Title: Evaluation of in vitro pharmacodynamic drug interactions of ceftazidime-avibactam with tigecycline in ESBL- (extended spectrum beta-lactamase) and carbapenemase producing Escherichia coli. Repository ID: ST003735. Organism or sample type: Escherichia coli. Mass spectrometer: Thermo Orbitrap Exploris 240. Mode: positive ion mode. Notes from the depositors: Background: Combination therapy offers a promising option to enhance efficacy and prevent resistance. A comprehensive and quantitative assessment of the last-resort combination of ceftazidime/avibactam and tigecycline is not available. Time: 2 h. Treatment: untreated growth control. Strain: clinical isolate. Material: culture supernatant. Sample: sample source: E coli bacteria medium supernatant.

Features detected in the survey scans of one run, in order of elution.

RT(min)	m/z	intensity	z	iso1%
9.30	166.0530	2.7e6	-	-
9.30	345.1877	9.3e5	-	-
9.30	146.0810	7.6e5	-	-
9.30	287.1169	6.3e5	-	-
9.32	383.2034	9.3e5	-	-
9.33	332.1812	2.4e6	1	13
9.33	398.2394	8.3e5	-	-
9.33	463.1853	5.9e5	-	-
9.35	70.0650	6.5e6	-	-
9.35	388.1510	2.3e6	1	17
9.35	460.3124	1.3e6	1	25
9.36	182.0922	4.9e6	1	10
9.36	724.3726	9.3e5	1	33
9.36	581.2953	6.8e5	1	38
9.38	388.2745	2.7e6	-	-
9.38	199.1075	1.9e6	1	9
9.38	444.3176	1.7e6	1	25
9.38	487.2505	9.2e5	1	25
9.40	685.3501	7.6e5	-	-
9.40	482.2352	6.9e5	-	-
9.41	249.0980	1.4e6	-	-
9.41	289.0903	8.3e5	-	-
9.43	150.0581	4.9e6	-	-
9.43	386.2030	1.7e6	1	13
9.43	304.2994	1.1e6	-	-
9.43	287.1478	1.1e6	-	-
9.43	303.1448	1.0e6	-	-
9.43	408.1852	7.0e5	-	-
9.43	439.1929	6.6e5	-	-
9.44	393.2492	3.6e6	1	20
9.44	265.1293	2.9e6	1	13
9.44	149.0265	7.9e5	-	-
9.44	188.0349	7.4e5	-	-
9.44	198.1235	7.2e5	-	-
9.44	74.0235	6.1e5	-	-
9.44	75.0261	5.9e5	-	-
9.46	70.0650	7.1e6	-	-
9.46	456.3175	8.8e5	1	29
9.46	467.2606	8.8e5	1	28
9.47	174.0952	5.1e6	1	4
9.47	304.1499	1.6e6	1	17
9.47	325.1502	8.2e5	1	22
9.49	279.1448	5.1e6	1	15
9.49	74.0599	1.3e6	-	-
9.50	345.1765	3.0e6	1	16
9.50	487.2394	9.0e5	1	16
9.50	476.2822	7.2e5	-	-
9.50	173.0957	6.4e5	-	-
9.52	72.0806	4.8e6	-	-
9.52	440.2247	1.9e6	1	19
9.52	183.1126	1.6e6	1	7
9.52	222.0759	1.0e6	-	-
9.52	269.1105	8.4e5	-	-
9.53	86.0963	6.9e6	-	-
9.53	120.0806	1.9e6	1	12
9.53	375.1693	6.8e5	-	-
9.55	261.0901	6.0e6	1	12
9.55	166.0530	3.5e6	-	-
9.55	431.2132	1.7e6	-	-
9.55	495.2555	9.6e5	1	26
9.55	104.0527	5.8e5	-	-
9.55	585.2866	5.7e5	-	-
9.56	449.2139	3.7e6	1	21
9.56	475.2393	2.3e6	1	21
9.56	302.1819	1.8e6	1	19
9.56	642.3080	1.0e6	1	31
9.56	315.1771	8.1e5	-	-
9.58	244.1290	5.5e6	1	10
9.58	465.2008	4.9e6	1	18
9.58	558.2874	2.8e6	1	25
9.58	180.0865	2.8e6	1	6
9.58	189.1232	2.6e6	1	7
9.58	117.0738	2.4e6	-	-
9.58	373.2554	2.3e6	1	21
9.58	487.2029	1.1e6	1	17
9.58	459.2446	9.4e5	1	31
9.58	315.0675	8.2e5	-	-
9.58	276.1551	6.3e5	-	-
9.58	365.1051	5.7e5	-	-
9.59	506.2966	1.1e6	1	30
9.59	303.1295	8.9e5	1	17
9.61	736.3610	2.6e6	1	36
9.61	362.1918	1.5e6	1	19
9.62	543.2765	9.0e5	-	-
9.62	265.0850	8.9e5	-	-
9.62	721.3138	6.2e5	1	31
9.62	387.1871	6.2e5	-	-
9.62	652.2927	5.8e5	1	39
9.64	253.0929	6.6e5	-	-
9.66	86.0963	6.9e6	1	7
9.66	150.0581	5.2e6	-	-
9.66	244.1653	1.9e6	1	20
9.66	301.0825	1.3e6	1	20
9.66	656.3237	7.9e5	-	-
9.67	239.1024	2.7e6	-	-
9.67	488.2344	1.2e6	1	29
9.67	193.6327	5.7e5	-	-
9.69	536.2375	9.6e5	1	20
9.70	355.1972	2.4e6	1	20
9.70	416.2137	1.3e6	1	18
9.70	501.3137	1.0e6	1	19
9.70	167.0894	9.3e5	-	-
9.72	90.0548	5.6e6	-	-
9.72	72.0806	5.2e6	-	-
9.72	318.1655	2.8e6	1	14
9.72	120.0806	2.1e6	-	-
9.72	575.3026	1.0e6	1	24
9.72	227.1389	7.6e5	-	-
9.72	289.1503	7.5e5	-	-
9.72	704.3925	6.9e5	1	30
9.72	416.2863	6.9e5	-	-
9.72	258.1339	6.1e5	-	-
9.73	261.1443	3.4e6	-	-
9.73	267.1085	2.3e6	-	-
9.73	366.2134	9.4e5	-	-
9.73	217.1181	9.2e5	-	-
9.73	272.1714	6.2e5	-	-
9.75	86.0963	6.3e6	-	-
9.75	241.1181	1.4e6	-	-
9.75	259.1420	1.0e6	-	-
9.75	267.6552	6.7e5	-	-
9.76	118.0862	6.8e6	-	-
9.76	123.0848	3.1e6	-	-
9.76	203.1137	2.4e6	-	-
9.76	328.1976	2.1e6	1	18
9.76	206.1021	1.5e6	-	-
9.76	342.1656	7.7e5	-	-
9.76	560.3032	6.8e5	-	-
9.78	511.2504	3.6e6	1	22
9.78	553.8005	2.6e6	2	49
9.78	357.1877	2.5e6	1	16
9.78	331.1722	2.0e6	1	15
9.78	311.1347	1.1e6	-	-
9.78	427.1819	1.0e6	-	-
9.78	430.1927	8.4e5	-	-
9.78	301.1503	7.9e5	-	-
9.80	70.0650	5.7e6	-	-
9.80	288.2027	3.5e6	1	14
9.80	303.1658	1.8e6	1	13
9.80	536.3183	1.6e6	1	22
9.80	193.6299	7.5e5	-	-
9.80	630.3080	7.2e5	-	-
9.81	246.1446	2.5e6	1	12
9.81	203.1024	2.4e6	1	8
9.81	243.1449	9.4e5	-	-
9.81	386.2526	7.6e5	-	-
9.83	404.1925	5.9e5	-	-
9.84	304.1499	1.5e6	1	14
9.84	269.1504	1.1e6	-	-
9.84	617.3606	7.2e5	-	-
9.86	465.2008	3.2e6	1	18
9.86	616.2924	2.0e6	1	26
9.86	626.3129	1.6e6	1	28
9.86	598.3183	1.1e6	1	27
9.86	275.1235	9.0e5	-	-
9.86	410.1916	7.2e5	1	25
9.86	129.0656	6.4e5	-	-
9.86	364.1535	6.3e5	-	-
9.87	265.0850	3.8e6	1	11
9.87	360.2683	3.6e6	1	9
9.87	274.1395	9.6e5	-	-
9.89	104.0704	5.1e6	-	-
9.91	298.1869	2.2e6	-	-
9.91	274.1757	1.3e6	-	-
9.92	118.0861	7.4e6	-	-
9.92	376.1711	3.4e6	1	18
9.92	370.1580	1.4e6	1	18
9.92	437.2503	1.4e6	1	22
9.92	287.1479	1.3e6	-	-
9.92	473.1874	7.4e5	-	-
9.94	233.1130	4.0e6	1	12
9.94	483.2556	1.9e6	1	20
9.94	468.2083	1.8e6	1	24
9.94	533.2322	6.8e5	-	-
9.95	390.1868	3.6e6	1	21
9.95	408.1762	2.1e6	1	26
9.95	269.1729	7.4e5	-	-
9.97	186.1235	5.0e6	2	15
9.97	161.0919	2.6e6	-	-
9.97	269.1510	1.6e6	-	-
9.97	488.3073	8.5e5	1	32
9.97	274.1868	7.7e5	-	-
9.98	423.2598	5.7e6	1	27
10.00	118.0861	7.1e6	-	-
10.00	170.0922	1.8e6	1	9
10.00	148.0602	1.5e6	-	-
10.00	594.2975	6.5e5	1	29
10.01	104.0704	4.5e6	-	-
10.01	582.2872	8.3e5	1	38
10.03	245.1857	1.9e6	-	-
10.03	284.1713	1.6e6	1	12
10.04	72.0806	5.8e6	1	5
10.04	90.0548	5.2e6	-	-
10.04	269.1105	3.3e6	1	8
10.04	515.2319	7.3e5	1	27
10.04	258.1560	6.9e5	-	-
10.06	493.2498	6.6e6	1	19
10.06	446.2968	3.1e6	1	22
10.06	148.0603	2.4e6	-	-
10.06	248.1261	1.5e6	-	-
10.06	72.0794	1.2e6	-	-
10.06	580.2816	1.1e6	1	31
10.06	537.2184	1.1e6	1	27
10.06	229.1180	9.1e5	-	-
10.06	624.2976	5.8e5	1	32
10.07	334.1605	3.7e6	1	14
10.09	269.1130	3.1e6	1	15
10.09	475.2393	2.4e6	1	26
10.11	291.0972	4.9e6	1	18
10.11	190.1184	2.3e6	-	-
10.11	304.1500	8.1e5	-	-
10.11	244.1655	7.7e5	-	-
10.11	458.2967	7.2e5	-	-
10.12	414.2091	1.0e6	1	21
10.12	313.0792	5.8e5	-	-
10.14	175.1075	1.1e6	-	-
10.15	269.1720	1.2e6	-	-
10.15	388.1348	9.6e5	-	-
10.17	76.0391	1.3e6	-	-
10.17	751.3718	1.3e6	1	41
10.17	358.2465	6.9e5	-	-
10.18	179.1283	2.8e6	-	-
10.18	191.1025	2.8e6	1	12
10.18	106.0497	1.8e6	-	-
10.18	587.2597	1.7e6	1	34
10.18	122.0828	1.3e6	-	-
10.18	110.0568	7.2e5	-	-
10.18	410.1555	7.1e5	1	19
10.20	270.1809	3.5e6	1	16
10.20	345.2493	2.1e6	1	18
10.20	74.0599	1.2e6	-	-
10.20	561.7979	1.1e6	2	56
10.20	112.0867	5.8e5	-	-
10.21	568.2718	3.9e6	-	-
10.21	291.1424	2.1e6	-	-
10.21	457.2400	1.7e6	1	20
10.21	269.1679	1.6e6	-	-
10.24	86.0963	7.3e6	-	-
10.24	150.0581	5.2e6	-	-
10.24	104.0704	5.0e6	-	-
10.24	346.0543	7.4e5	-	-
10.27	272.1349	4.3e6	1	11
10.27	251.1500	3.1e6	-	-
10.27	156.0766	2.8e6	1	8
10.27	390.1867	2.7e6	1	17
10.27	569.2756	1.0e6	-	-
10.27	484.2031	7.1e5	-	-
10.29	270.1577	3.1e6	1	8
10.29	412.1839	9.8e5	-	-
10.29	331.1607	8.5e5	-	-
10.29	67.2906	6.8e5	-	-
10.29	245.1019	5.9e5	-	-
10.29	669.3188	5.8e5	-	-
10.31	245.1057	1.6e6	-	-
10.31	568.2597	7.9e5	-	-
10.31	329.1816	6.4e5	-	-
10.32	555.2287	1.6e6	1	25
10.32	515.2816	1.5e6	1	29
10.32	133.0316	1.3e6	-	-
10.32	513.2660	6.0e5	1	27
10.32	600.2171	5.7e5	-	-
10.34	502.2501	3.7e6	1	23
10.34	489.2185	2.8e6	1	27
10.34	246.1101	2.0e6	-	-
10.34	516.3133	1.6e6	1	21
10.35	578.2658	2.6e6	1	28
10.35	70.0638	1.6e6	-	-
10.35	267.0949	1.5e6	-	-
10.35	536.3070	1.4e6	1	28
10.35	591.2973	1.3e6	1	27
10.35	356.1424	7.3e5	-	-
10.35	61.2786	6.8e5	-	-
10.35	343.1720	6.2e5	-	-
10.37	460.3124	7.0e6	1	22
10.37	755.3549	1.2e6	1	41
10.40	475.2393	1.5e6	1	21
10.40	604.2813	8.9e5	1	29
10.40	428.2101	7.4e5	2	42
10.40	199.0824	6.9e5	-	-
10.41	118.0861	7.5e6	-	-
10.41	256.1653	3.0e6	1	15
10.41	525.3388	2.6e6	1	24
10.41	323.1841	1.9e6	1	8
10.41	428.2864	1.3e6	1	20
10.41	318.1656	1.1e6	1	15
10.41	361.1714	7.9e5	-	-
10.41	409.2553	7.4e5	1	24
10.43	120.0806	1.9e6	-	-
10.43	227.6547	1.8e6	2	26
10.43	411.2347	8.1e5	2	36
10.43	365.2180	7.0e5	-	-
10.43	430.1929	5.9e5	-	-
10.44	244.1289	4.2e6	1	12
10.44	586.2822	3.0e6	1	29
10.44	372.1874	1.2e6	1	14
10.44	258.1558	1.1e6	-	-
10.44	485.2349	7.6e5	-	-
10.44	608.2640	6.2e5	1	29
10.46	460.2330	9.3e5	1	20
10.47	168.0766	5.1e6	1	9
10.49	104.0705	4.0e6	-	-
10.49	384.1874	2.8e6	1	19
10.49	229.1293	2.1e6	1	8
10.49	506.2241	6.2e5	1	32
10.51	90.0548	5.0e6	-	-
10.51	227.1024	2.7e6	1	11
10.51	467.2608	1.5e6	1	24
10.51	244.1654	1.1e6	-	-
10.51	370.2081	5.8e5	-	-
10.52	343.2336	1.3e6	-	-
10.52	581.8136	1.1e6	2	56
10.52	230.1497	9.8e5	-	-
10.54	147.0762	3.8e6	1	6
10.54	311.1235	2.6e6	1	18
10.54	293.1129	1.8e6	1	14
10.54	275.1348	1.1e6	-	-
10.54	230.1133	1.0e6	-	-
10.54	556.2717	8.6e5	1	25
10.54	346.1606	6.9e5	-	-
10.55	72.0806	4.3e6	-	-
10.55	132.0653	1.8e6	-	-
10.55	520.2760	1.0e6	1	33
10.57	414.1980	1.1e6	1	18
10.57	458.2968	7.2e5	1	37
10.57	221.1130	5.7e5	-	-
10.58	359.2650	8.4e5	1	25
10.58	511.3232	8.3e5	1	25
10.60	186.1235	5.4e6	-	-
10.60	562.2709	9.8e5	1	27
10.61	104.0704	3.6e6	-	-
10.63	72.0806	4.0e6	-	-
10.63	290.2089	9.5e5	-	-
10.63	358.1718	5.8e5	-	-
10.64	544.7713	6.0e5	2	73
10.66	345.2240	1.6e6	1	14
10.66	288.1351	7.2e5	-	-
10.67	288.2108	2.2e6	1	10
10.67	322.1993	7.3e5	-	-
10.67	288.1888	6.9e5	-	-
10.67	322.1967	6.5e5	-	-
10.69	70.0650	5.7e6	-	-
10.69	72.0806	4.2e6	-	-
10.69	288.2192	6.5e5	-	-
10.71	323.1841	1.8e6	-	-
10.71	70.0638	1.4e6	-	-
10.71	310.1843	8.4e5	-	-
10.71	612.2978	8.0e5	-	-
10.71	72.0512	7.6e5	-	-
10.72	289.1999	5.7e6	1	8
10.72	575.3979	1.7e6	1	22
10.72	334.1603	1.1e6	1	18
10.72	609.3819	9.4e5	1	33
10.74	176.1027	5.7e6	1	5
10.74	90.0548	4.0e6	-	-
10.74	203.1500	2.3e6	1	7
10.74	189.0868	1.7e6	-	-
10.74	362.1554	9.7e5	-	-
10.74	272.1350	9.0e5	-	-
10.75	159.0762	4.5e6	1	7
10.75	237.0901	1.7e6	-	-
10.75	198.0847	6.7e5	-	-
10.77	290.2087	1.4e6	-	-
10.77	376.1710	9.0e5	1	27
10.77	247.1286	6.2e5	-	-
10.77	259.2124	6.1e5	-	-
10.78	118.0861	6.6e6	-	-
10.78	467.2606	9.2e5	-	-
10.78	658.4345	6.6e5	-	-
10.80	86.0963	6.3e6	-	-
10.80	90.0548	4.5e6	-	-
10.80	72.0806	3.8e6	-	-
10.80	603.3337	3.0e6	1	35
10.80	519.3859	1.1e6	1	36
10.80	186.6221	8.2e5	-	-
10.81	274.1872	4.0e6	1	11
10.81	260.1874	1.0e6	-	-
10.81	372.2367	7.8e5	-	-
10.81	553.3698	5.9e5	-	-
10.83	186.6252	4.4e6	-	-
10.83	428.2612	1.8e6	-	-
10.84	359.2398	6.7e5	-	-
10.86	84.0442	7.6e6	-	-
10.86	330.1768	2.1e6	1	15
10.86	403.2295	1.4e6	1	19
10.86	414.1980	1.2e6	1	19
10.86	744.3506	8.1e5	1	33
10.86	228.4170	6.4e5	-	-
10.86	175.1187	5.9e5	-	-
10.87	457.2399	5.1e6	1	21
10.87	346.1830	1.8e6	1	13
10.87	148.0554	1.7e6	-	-
10.87	562.2708	8.2e5	1	31
10.87	289.1125	6.7e5	-	-
10.87	444.2810	6.3e5	-	-
10.89	290.1344	7.9e5	-	-
10.89	398.2031	7.0e5	-	-
10.91	267.1006	5.0e6	1	11
10.91	148.0568	3.5e6	-	-
10.91	343.1720	2.7e6	1	15
10.91	375.2234	2.3e6	1	19
